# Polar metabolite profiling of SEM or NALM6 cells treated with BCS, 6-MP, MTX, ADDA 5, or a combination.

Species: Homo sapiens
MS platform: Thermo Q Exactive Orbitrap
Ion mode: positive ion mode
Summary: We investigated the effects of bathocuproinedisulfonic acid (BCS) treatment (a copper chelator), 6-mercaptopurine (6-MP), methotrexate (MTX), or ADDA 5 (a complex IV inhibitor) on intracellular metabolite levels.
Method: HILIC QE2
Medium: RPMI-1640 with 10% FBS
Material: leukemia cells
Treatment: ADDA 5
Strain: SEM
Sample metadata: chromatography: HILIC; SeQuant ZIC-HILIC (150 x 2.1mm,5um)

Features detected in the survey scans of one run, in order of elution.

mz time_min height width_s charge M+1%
182.092 5.12 4.7e5 28 - -
114.103 5.12 4.4e5 12 - -
195.124 5.12 4.2e5 19 - -
206.140 5.12 4.1e5 13 - -
180.124 5.12 4.1e5 14 - -
189.114 5.12 4.1e5 33 - -
210.135 5.12 3.8e5 12 - -
144.113 5.12 3.8e5 10 - -
231.135 5.12 3.8e5 32 - -
209.103 5.12 3.6e5 17 - -
195.088 5.12 3.6e5 19 - -
233.151 5.12 3.4e5 10 - -
179.129 5.12 3.4e5 16 - -
218.104 5.12 3.1e5 19 - -
168.077 5.12 3.1e5 36 - -
224.114 5.12 2.9e5 28 - -
249.145 5.12 2.8e5 14 - -
182.104 5.12 2.8e5 13 - -
181.072 5.12 2.7e5 17 - -
171.088 5.12 2.6e5 22 - -
226.017 5.12 2.6e5 20 - -
238.130 5.12 2.5e5 10 - -
280.075 5.12 2.3e5 19 - -
141.114 5.12 2.3e5 10 - -
113.107 5.12 2.3e5 28 - -
191.129 5.12 2.3e5 32 - -
223.119 5.12 2.3e5 26 - -
154.117 5.12 2.2e5 32 - -
307.049 5.12 2.0e5 51 - -
171.124 5.12 2.0e5 13 - -
169.145 5.12 2.0e5 9 - -
221.103 5.12 2.0e5 20 - -
234.135 5.12 2.0e5 23 - -
269.059 5.12 1.9e5 48 - -
216.124 5.12 1.9e5 44 - -
98.060 5.12 1.8e5 10 - -
210.099 5.12 1.8e5 28 - -
293.070 5.12 1.8e5 51 - -
180.113 5.12 1.7e5 22 - -
209.092 5.12 1.7e5 29 - -
438.042 5.12 1.6e5 10 - -
86.079 5.14 1.4e6 17 - -
115.050 5.14 1.2e6 17 - -
96.056 5.14 5.7e5 20 - -
294.054 5.14 5.6e5 17 - -
209.056 5.14 4.5e5 49 - -
141.077 5.14 4.4e5 23 - -
424.026 5.14 3.5e5 71 - -
127.050 5.14 3.1e5 33 - -
300.064 5.14 2.9e5 26 - -
90.055 5.14 2.8e5 30 - -
270.054 5.14 2.8e5 12 - -
124.040 5.14 2.4e5 96 - -
152.034 5.14 2.3e5 26 - -
236.114 5.14 2.3e5 20 - -
180.077 5.14 2.3e5 36 - -
200.001 5.14 2.1e5 42 - -
310.068 5.14 2.1e5 48 - -
71.060 5.14 2.0e5 58 - -
193.061 5.14 1.8e5 42 - -
280.038 5.14 1.7e5 9 - -
72.044 5.14 1.7e5 19 - -
105.045 5.14 1.6e5 17 - -
463.038 5.16 2.5e5 22 - -
437.021 5.16 2.4e5 83 - -
126.087 5.19 1.5e5 28 - -
172.141 5.19 1.5e5 19 - -
202.071 5.21 1.1e6 25 - -
124.103 5.21 2.2e5 22 - -
109.063 5.21 1.7e5 68 - -
248.076 5.21 1.5e5 61 - -
198.087 5.21 1.5e5 33 - -
135.081 5.24 2.2e5 30 - -
297.065 5.24 2.0e5 48 - -
99.079 5.26 1.7e6 20 - -
124.083 5.26 1.5e6 9 - -
98.048 5.26 7.4e5 13 - -
99.068 5.26 4.9e5 25 - -
89.997 5.26 4.2e5 16 - -
155.082 5.28 1.6e6 26 1 8
97.063 5.28 6.5e5 28 - -
225.087 5.28 5.5e5 19 - -
166.050 5.28 3.0e5 43 - -
158.064 5.28 1.9e5 46 - -
108.068 5.28 1.6e5 25 - -
225.033 5.31 2.3e5 49 - -
186.087 5.31 2.0e5 35 - -
377.984 5.31 1.9e5 77 - -
317.045 5.31 1.7e5 36 - -
179.112 5.31 1.7e5 121 - -
126.086 5.31 1.6e5 36 - -
96.068 5.33 4.4e5 41 - -
321.065 5.33 2.3e5 87 - -
140.017 5.33 1.7e5 42 - -
124.082 5.36 1.7e6 32 - -
98.068 5.36 3.0e5 10 - -
395.971 5.36 1.6e5 13 - -
108.044 5.36 1.5e5 51 - -
316.042 5.38 1.4e6 48 - -
73.076 5.38 1.3e6 6 - -
88.076 5.38 1.3e6 17 - -
282.054 5.38 5.5e5 70 - -
179.027 5.38 1.9e5 35 - -
212.038 5.38 1.8e5 52 - -
209.038 5.38 1.6e5 38 - -
174.089 5.38 1.5e5 25 - -
129.066 5.41 1.7e6 10 - -
92.110 5.41 1.6e6 10 - -
124.083 5.41 1.6e6 13 - -
104.071 5.41 7.5e5 12 - -
138.116 5.41 2.6e5 17 - -
130.159 5.43 4.4e5 16 - -
188.055 5.43 2.8e5 23 - -
793.964 5.43 2.1e5 28 - -
453.025 5.43 1.7e5 19 - -
791.966 5.45 7.9e5 7 - -
362.973 5.45 2.6e5 78 - -
455.033 5.48 3.9e5 16 - -
196.043 5.48 2.2e5 26 - -
256.040 5.48 1.5e5 35 - -
119.082 5.50 1.3e6 6 - -
103.087 5.50 1.0e6 6 - -
74.060 5.50 1.0e6 6 - -
115.087 5.50 8.3e5 16 - -
87.055 5.50 8.3e5 16 - -
146.980 5.50 1.6e5 16 - -
92.110 5.58 1.7e6 7 - -
146.092 5.58 2.1e5 10 - -
110.060 5.58 1.7e5 35 - -
354.987 5.58 1.6e5 73 - -
196.119 5.60 1.4e6 89 - -
135.102 5.60 7.0e5 10 - -
102.066 5.60 4.6e5 7 - -
86.060 5.60 3.4e5 15 - -
124.096 5.60 2.9e5 19 - -
156.011 5.60 2.8e5 7 - -
365.996 5.60 2.3e5 15 - -
99.079 5.62 1.6e6 6 - -
124.082 5.62 1.5e6 26 - -
124.083 5.62 1.4e6 16 - -
367.005 5.62 7.3e5 15 - -
72.068 5.62 5.0e5 15 - -
126.093 5.62 4.2e5 74 - -
438.042 5.62 3.0e5 12 - -
266.023 5.62 2.7e5 17 - -
195.135 5.62 2.5e5 28 - -
295.049 5.62 2.5e5 19 - -
181.061 5.62 2.2e5 54 - -
267.043 5.62 2.2e5 16 - -
135.079 5.62 2.2e5 65 - -
308.070 5.62 2.2e5 16 - -
483.043 5.62 1.8e5 19 - -
154.080 5.62 1.8e5 28 - -
162.066 5.62 1.7e5 22 - -
207.088 5.62 1.6e5 29 - -
166.061 5.62 1.5e5 25 - -
209.092 5.62 1.5e5 15 - -
294.054 5.65 6.0e5 13 - -
99.068 5.65 4.9e5 20 - -
184.006 5.65 4.2e5 58 - -
348.994 5.65 3.2e5 15 - -
285.108 5.65 2.1e5 23 - -
238.082 5.65 2.0e5 22 - -
193.090 5.65 1.8e5 39 - -
467.032 5.65 1.5e5 16 - -
221.103 5.65 1.5e5 25 - -
227.048 5.67 9.4e5 47 - -
107.060 5.67 8.6e5 9 - -
204.124 5.67 7.1e5 29 - -
414.034 5.67 4.6e5 22 - -
275.124 5.67 3.0e5 19 - -
140.034 5.67 2.2e5 19 - -
124.101 5.67 2.0e5 42 - -
167.112 5.67 1.7e5 45 - -
97.040 5.67 1.6e5 26 - -
413.968 5.67 1.5e5 10 - -
127.061 5.70 1.7e6 15 - -
336.023 5.72 3.0e5 26 - -
477.017 5.72 1.7e5 34 - -
139.074 5.75 1.3e6 13 - -
158.045 5.75 8.1e5 25 - -
149.095 5.75 3.3e5 26 - -
124.074 5.75 2.0e5 53 - -
309.126 5.77 2.0e5 12 - -
126.087 5.77 1.6e5 28 - -
179.082 5.79 1.0e6 7 - -
211.054 5.79 5.9e5 38 - -
73.076 5.79 5.8e5 13 - -
215.066 5.79 4.6e5 21 - -
266.059 5.79 4.3e5 6 - -
243.043 5.79 2.7e5 9 - -
268.075 5.79 2.2e5 10 - -
463.037 5.79 2.0e5 13 - -
165.996 5.79 1.8e5 49 - -
285.073 5.82 1.2e6 107 1 13
120.066 5.82 9.9e5 4 - -
353.116 5.82 9.0e5 10 - -
454.054 5.82 2.4e5 9 - -
179.027 5.82 1.9e5 26 - -
126.087 5.82 1.7e5 19 - -
